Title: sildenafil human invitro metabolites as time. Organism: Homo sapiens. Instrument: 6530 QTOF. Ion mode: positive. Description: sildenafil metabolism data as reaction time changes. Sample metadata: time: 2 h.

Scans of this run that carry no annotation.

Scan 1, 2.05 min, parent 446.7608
Small peaks [<10%]: 234.8303 112.8934 275.2235 219.2155
Mid-size peaks [10-50%]: 174.8934 214.8482
Big peaks [>50%]: 212.8507

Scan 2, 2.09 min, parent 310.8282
Small peaks [<10%]: 188.9210 211.9445 207.8557 293.2639 245.9177 222.8659
Mid-size peaks [10-50%]: 139.0798 123.0606 156.8840 180.0822 122.1180 218.8250 171.8871
Big peaks [>50%]: 122.0611

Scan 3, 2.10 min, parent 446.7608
Small peaks [<10%]: 352.7427
Mid-size peaks [10-50%]: 214.8495 174.8948
Big peaks [>50%]: 212.8499

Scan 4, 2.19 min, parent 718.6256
Small peaks [<10%]: 448.6904 174.8936 348.7890 368.7307 466.7065 292.8131 468.7015 450.6992
Mid-size peaks [10-50%]: 332.7733 214.8492
Big peaks [>50%]: 212.8500 330.7729

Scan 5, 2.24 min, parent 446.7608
Small peaks [<10%]: 213.0264
Mid-size peaks [10-50%]: 214.8475 174.8963
Big peaks [>50%]: 212.8494

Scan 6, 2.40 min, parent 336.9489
Small peaks [<10%]: 127.1087 201.2178 130.9686 277.2462 241.0232 253.1244 332.0840 197.1685 201.2569 238.0988 206.0916 307.3408 197.2411
Mid-size peaks [10-50%]: 109.0268 110.0232 200.9144 134.8860 172.0640 157.9017 202.8928 115.0526 123.0412 136.0191 152.8974
Big peaks [>50%]: 127.0453 214.8535

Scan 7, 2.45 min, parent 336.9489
Small peaks [<10%]: 179.9122 180.9459 127.0473 184.0827 151.9166 220.9375 191.2431 244.2625 180.0040 238.0106 238.1165 201.0946 152.8884 282.7426 123.8936 329.2422
Mid-size peaks [10-50%]: 200.9220 142.8840 236.8669 218.9223 178.9317 121.0764 202.9129 234.8758 110.0327
Big peaks [>50%]: 109.0290

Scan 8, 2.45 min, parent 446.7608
Small peaks [<10%]: 156.8822 120.0755 120.9622 293.8052 237.1369 112.0725 256.9397 150.0547 249.9011 182.0856 216.2555 212.1061 147.0628 215.0813 342.9897
Mid-size peaks [10-50%]: 214.8458 174.8926 158.0853
Big peaks [>50%]: 212.8516

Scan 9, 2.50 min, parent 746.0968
Small peaks [<10%]: 276.0636 151.0541 178.0852 410.0256 137.0634 428.0337 312.0451 321.0577 576.0064 477.9796 222.0755 258.0504 330.0554 478.0271 514.6526 301.0544 284.0318 594.0143 176.9903
Mid-size peaks [10-50%]: 136.0608 150.0528 320.0504 108.0448 303.0441 400.0221 204.0648
Big peaks [>50%]: 302.0424

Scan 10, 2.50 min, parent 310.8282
Small peaks [<10%]: 140.9526 263.8366 268.9005 282.9057 218.1058 194.1059 104.0267 180.1113 188.2292 289.0918 125.0107 192.8279
Mid-size peaks [10-50%]: 133.0499 141.0607 214.8455 112.1148 134.8931 156.8774 123.0636 110.0770 282.8661
Big peaks [>50%]: 136.9363 118.9205

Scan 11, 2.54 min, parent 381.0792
Small peaks [<10%]: 132.0822 172.9779 210.1310 227.8588 301.1615 284.9305 266.8814 202.0617 244.8952 130.0079 118.9961 173.0041 184.8338 244.9374 239.2929 175.1370 182.9807
Mid-size peaks [10-50%]: 136.0606 322.8473 182.9101 302.0359 136.9259 198.9614 186.0669 108.0467 202.9159 200.2415
Big peaks [>50%]: 112.1096

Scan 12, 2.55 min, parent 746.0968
Small peaks [<10%]: 178.0857 204.0649 176.9966 312.0481 276.0657 428.0395 258.0527 398.0645 594.0103 321.0508 151.0580 330.0606 437.0886 205.0709 508.0022 304.0480 222.0656 179.0866
Mid-size peaks [10-50%]: 136.0614 150.0537 320.0514 108.0437 303.0435 400.0183 410.0244
Big peaks [>50%]: 302.0419

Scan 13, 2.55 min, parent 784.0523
Small peaks [<10%]: 570.6281 525.9319 534.9670 439.9684 179.0825
Mid-size peaks [10-50%]: 150.0528 178.0848 312.0489 447.9768 250.0868 302.0378 368.0186 465.9871 312.9258 437.9707 331.9377 216.9049 204.0631 330.0544 438.9729 332.9367 357.0241 160.0733 340.9920 410.9056 274.7962 222.0804 214.0681 351.0123 358.0193 108.0435 313.0483 527.9495
Big peaks [>50%]: 339.9972 330.9380 350.0054

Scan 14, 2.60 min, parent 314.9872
Small peaks [<10%]: 142.1177 137.0852 130.1011 226.0614 220.9286 214.8463 228.8994 138.1328 219.2147 163.1978 175.1008 297.0386 199.0537 282.8861 178.1041
Mid-size peaks [10-50%]: 152.9570 118.9154 202.9040 126.9441 194.1294 122.9530 143.9597 120.9581 109.0652 136.0796 182.9072 274.1002 152.9044 122.0443 154.9038 102.9238 214.0985
Big peaks [>50%]: 136.9294 198.8844 163.0893 142.0620

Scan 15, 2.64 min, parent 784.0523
Mid-size peaks [10-50%]: 250.0961 447.9722 368.0153 160.0708 222.0778 302.0437 312.0479 465.9910 204.0632 631.9774 340.9963 108.0434 150.0529 312.9203 669.0454 174.0182 341.9990 136.0557 352.0021 332.9452 216.9036 296.0020 448.9708 633.9691 205.0627 516.9328 632.9902 110.0750 212.8582 241.0871
Big peaks [>50%]: 330.9375 350.0011 339.9953 178.0855 330.0627 437.9711

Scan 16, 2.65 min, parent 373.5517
Small peaks [<10%]: 119.0400 136.9280 106.0227 205.0593 148.0374 145.0458 139.0892 122.0576 130.0662 231.8637 204.0616 149.0225 176.9876 110.0657 302.0449 125.0672 284.0325 182.9122 216.8890
Mid-size peaks [10-50%]: 108.0430 137.0637
Big peaks [>50%]: 136.0603

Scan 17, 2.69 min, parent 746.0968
Small peaks [<10%]: 276.0617 204.0675 312.0468 594.0195 151.0572 321.0567 410.0294 222.0744 330.0568 304.0469 258.0529 428.0375 178.0880 508.0098 176.9939 137.0663 576.0080 109.0423
Mid-size peaks [10-50%]: 136.0617 150.0544 320.0518 400.0185 108.0434 303.0452
Big peaks [>50%]: 302.0421

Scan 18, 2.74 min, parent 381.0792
Small peaks [<10%]: 301.0614 136.9260 304.8473 155.8311 136.9579 220.9612 122.0913 147.9367 108.0410 216.0754 201.1049 147.0107
Mid-size peaks [10-50%]: 152.8983 200.9191 232.8665 112.0338 252.0619 122.0559 129.1380 203.0786 129.0755 197.8634 282.8732 174.9604 187.9832 323.8267 204.9123 138.0723 249.0938 220.9145 249.1207 154.9595 302.0293
Big peaks [>50%]: 112.1110 202.9041 136.0682

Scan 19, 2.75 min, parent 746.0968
Small peaks [<10%]: 276.0598 176.9913 204.0668 410.0311 321.0534 330.0593 428.0406 178.0854 258.0498 284.0265 594.0123 137.0614 304.0465 489.9930 478.0298 312.0527 514.0464 496.0442 151.0574 401.0234 221.0883
Mid-size peaks [10-50%]: 136.0606 150.0546 320.0523 303.0453 108.0438 400.0169
Big peaks [>50%]: 302.0411

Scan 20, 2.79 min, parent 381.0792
Small peaks [<10%]: 116.1047 127.8493 322.1580 282.9387 153.1539 211.8362 319.9489
Mid-size peaks [10-50%]: 110.0680 113.1204 120.9558 217.0259 112.1177 116.0755 260.8703 282.8662 242.9248 258.8374 322.8591 222.0228 216.8992 239.8632 208.0130 214.1245 232.8720 276.8344 164.8997 161.8877 265.8399 302.8305
Big peaks [>50%]: 136.0585 220.9254 108.0401 214.0750 115.0841 224.8546 223.0975

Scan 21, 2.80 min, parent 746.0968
Small peaks [<10%]: 276.0641 204.0627 178.0834 312.0464 222.0771 576.0059 410.0258 258.0511 176.9946 137.0595 594.0127 304.0515 330.0590 321.0582 398.0013 277.0519 284.0246 106.0296 507.9998
Mid-size peaks [10-50%]: 136.0603 150.0545 320.0513 108.0442 400.0203 303.0454
Big peaks [>50%]: 302.0414

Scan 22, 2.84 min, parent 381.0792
Small peaks [<10%]: 161.0435 214.8637 217.0693 194.9712 112.1155 322.8637 366.4047 186.1254 319.9396 313.0248 174.9271 136.0984 364.7947 206.1673 296.1915 215.0393
Mid-size peaks [10-50%]: 202.9074 108.0430 136.9253 279.1497 186.0814 109.0465 150.0510 240.8646 158.0534 163.0845 177.0015 137.0568 161.8911 152.9128 232.8633 260.8615 136.9523 189.0967
Big peaks [>50%]: 220.9182 136.0581

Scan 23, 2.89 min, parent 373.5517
Small peaks [<10%]: 136.9297 148.0422 216.8928 320.0500 200.9231 147.0677 107.0354 125.0725
Mid-size peaks [10-50%]: 108.0444 137.0614 119.0343
Big peaks [>50%]: 136.0611

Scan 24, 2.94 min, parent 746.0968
Small peaks [<10%]: 108.0446 312.0540 204.0611 276.0615 176.9939 410.0220 137.0625 124.0373 594.0226 321.0562 222.0747 508.0101 428.0323 178.0794 258.0530 151.0575 232.0856
Mid-size peaks [10-50%]: 136.0618 150.0537 320.0507 303.0440 400.0188
Big peaks [>50%]: 302.0414

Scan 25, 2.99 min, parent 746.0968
Small peaks [<10%]: 276.0612 204.0668 410.0204 178.0852 151.0554 594.0097 222.0789 176.9976 321.0550 312.0453 258.0523 478.0298 137.0626 330.0570 507.9962 284.0328 398.0007 301.0529
Mid-size peaks [10-50%]: 136.0624 320.0516 150.0547 108.0440 400.0176 303.0458
Big peaks [>50%]: 302.0415

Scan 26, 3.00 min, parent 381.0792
Small peaks [<10%]: 232.8706 222.9114
Mid-size peaks [10-50%]: 294.8329 184.9209 112.1095 255.0339 259.8712 104.1072 130.0849 202.9036 124.0421 132.0536 152.0711 304.8382 286.8614 177.9017 175.1219 108.0484 201.1115 145.0596 264.8624 233.7374 222.1348 268.8075 312.8249 202.9393 245.8670 222.7725 145.0049 196.0788 347.2838 256.8326
Big peaks [>50%]: 136.0611 220.9161 282.8645 137.0584

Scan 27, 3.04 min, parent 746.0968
Small peaks [<10%]: 400.0167 204.0636 276.0636 321.0542 178.0844 312.0479 222.0753 410.0228 594.0165 428.0307 258.0554 151.0596 176.9925 382.0094 711.0582 304.0486 330.0515 401.0189 256.9576 221.0873 137.0665 313.0509 294.0754
Mid-size peaks [10-50%]: 320.0522 136.0607 150.0536 108.0430 303.0417
Big peaks [>50%]: 302.0408

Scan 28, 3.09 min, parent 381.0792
Small peaks [<10%]: 125.0757 139.1187 320.8104 362.3170 160.9225 342.2490 353.6738 126.0434 106.8718
Mid-size peaks [10-50%]: 124.9668 108.0425 123.0573 284.8765 100.0729 174.8707 200.9213 232.8634 234.1156 208.0700 105.0686 136.0627 180.8881 118.9173 124.0721 109.0409 214.8414 139.0800 244.9339 202.9040 204.0645 137.0582 182.9642 219.2274
Big peaks [>50%]: 220.9143 136.9305 167.0798

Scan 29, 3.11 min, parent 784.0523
Mid-size peaks [10-50%]: 222.0700 160.0805 330.0573 447.9716 320.0485 214.9447 437.9706 250.0906 465.9931 312.0552 204.0638 312.9241 351.0104 631.9698 449.9915 351.9978 368.0112 552.9968 302.0348 298.8922 475.0299 676.6271 672.5464 167.0826 583.9728 410.9015 669.0330 314.9141 136.0545 517.9714 196.0987
Big peaks [>50%]: 350.0074 339.9959 330.9379 178.0880 341.0019

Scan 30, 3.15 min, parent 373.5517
Small peaks [<10%]: 109.0477 106.0276 204.0683 123.0504 158.9821 178.0710
Mid-size peaks [10-50%]: 108.0450 119.0323 137.0615
Big peaks [>50%]: 136.0607

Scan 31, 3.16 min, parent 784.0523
Mid-size peaks [10-50%]: 330.0539 631.9560 302.0452 331.0532 368.0090 303.0401 222.0761 250.0953 468.0019 108.0454 178.0882 777.8210 438.9568 357.0131 535.9991 396.0845 160.0738 214.0595 447.9692 364.9662 204.0642 465.9945 410.7184 296.8612 351.9971 368.8822 351.0031 274.1016 357.9961 320.0503
Big peaks [>50%]: 350.0075 330.9330 339.9966 312.0401 312.9153 437.9691

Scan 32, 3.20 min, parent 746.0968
Small peaks [<10%]: 204.0656 400.0210 321.0536 178.0845 312.0492 276.0587 222.0711 304.0462 410.0194 594.0103 151.0599 428.0400 575.9969 137.0627 176.9899 258.0440 478.0203 401.0188 284.0307
Mid-size peaks [10-50%]: 136.0611 150.0535 320.0497 108.0446 303.0475
Big peaks [>50%]: 302.0401

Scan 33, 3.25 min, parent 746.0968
Small peaks [<10%]: 276.0575 312.0458 410.0280 151.0545 178.0813 330.0605 222.0820 124.0393 489.9974 284.0336 508.0084 258.0508 594.0227 398.0588 179.0882 595.0233 304.0371 196.0940 137.0617 321.0616 160.0764 496.0348 318.0353
Mid-size peaks [10-50%]: 136.0613 320.0530 150.0547 108.0445 303.0446 204.0642 400.0173
Big peaks [>50%]: 302.0414

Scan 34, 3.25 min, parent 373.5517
Small peaks [<10%]: 119.0335 320.0478 178.0709 125.0675 132.0834 120.0761 109.0443 120.0369 106.0276 240.0849 150.0561 205.0723 158.0642 103.0544 148.0719 119.0647 174.0465
Mid-size peaks [10-50%]: 108.0446 137.0627
Big peaks [>50%]: 136.0612

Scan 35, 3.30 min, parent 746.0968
Small peaks [<10%]: 176.9918 276.0648 400.0208 401.0247 178.0831 222.0776 330.0615 312.0487 321.0505 151.0557 410.0286 137.0599 124.0365 594.0247 205.0679 106.0240 258.0522 397.9971 428.0382 477.9563 259.0479 162.0373 304.0531
Mid-size peaks [10-50%]: 136.0619 150.0538 320.0539 204.0675 303.0446 108.0428
Big peaks [>50%]: 302.0411

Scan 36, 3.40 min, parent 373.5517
Small peaks [<10%]: 119.0327 109.0449 120.0420 130.0635 176.9910 133.0538 136.9299 302.0291 204.0678 125.0646 106.0277 106.0635 232.0784 122.0600
Mid-size peaks [10-50%]: 108.0441 137.0640
Big peaks [>50%]: 136.0617

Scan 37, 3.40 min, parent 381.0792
Small peaks [<10%]: 280.8969 221.2719 284.8636 129.1715 152.9040 151.9872 168.0956 143.0034 303.7897 244.9239 159.1342 106.9533 137.0546 172.9849 195.1640 154.8660 286.7848 226.9518 202.9741 231.1107
Mid-size peaks [10-50%]: 136.0605 186.0770 300.8893 282.8795 202.9026 232.8742 126.0668 129.0979 126.9473 108.0370 129.1341 231.0611 256.8224 124.0417
Big peaks [>50%]: 220.9210 112.1112

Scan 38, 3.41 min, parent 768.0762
Mid-size peaks [10-50%]: 366.9877 335.0273 312.0487 324.0233 597.2910 314.9697 552.1259 123.0550 136.0750 330.0594 529.9715 520.9662 160.0352 107.0079 451.0070 584.9855 653.0763 137.0825 214.0627 629.3555 317.0117 599.9657 403.9761 432.0410 254.0560 376.9228 523.2636 454.6945 150.0547 459.0917 302.0385 405.9803 464.0038 422.0188
Big peaks [>50%]: 334.0226 261.1452

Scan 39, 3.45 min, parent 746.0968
Small peaks [<10%]: 276.0612 410.0182 178.0843 321.0553 176.9884 222.0780 312.0470 594.0189 489.9861 428.0431 496.0284 137.0580 330.0667 124.0386 294.0714 304.0441 258.0526 402.0083
Mid-size peaks [10-50%]: 136.0603 320.0519 150.0534 303.0490 108.0447 400.0126 204.0661
Big peaks [>50%]: 302.0421

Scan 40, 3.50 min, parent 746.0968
Small peaks [<10%]: 276.0602 312.0451 204.0634 258.0484 330.0587 428.0369 401.0197 304.0454 205.0656 256.9639 507.9995 489.9968 151.0531 321.0564 594.0156 109.0454 137.0665 176.9919 319.0633
Mid-size peaks [10-50%]: 136.0620 320.0510 150.0548 400.0193 108.0434 303.0428 178.0861 410.0258
Big peaks [>50%]: 302.0404
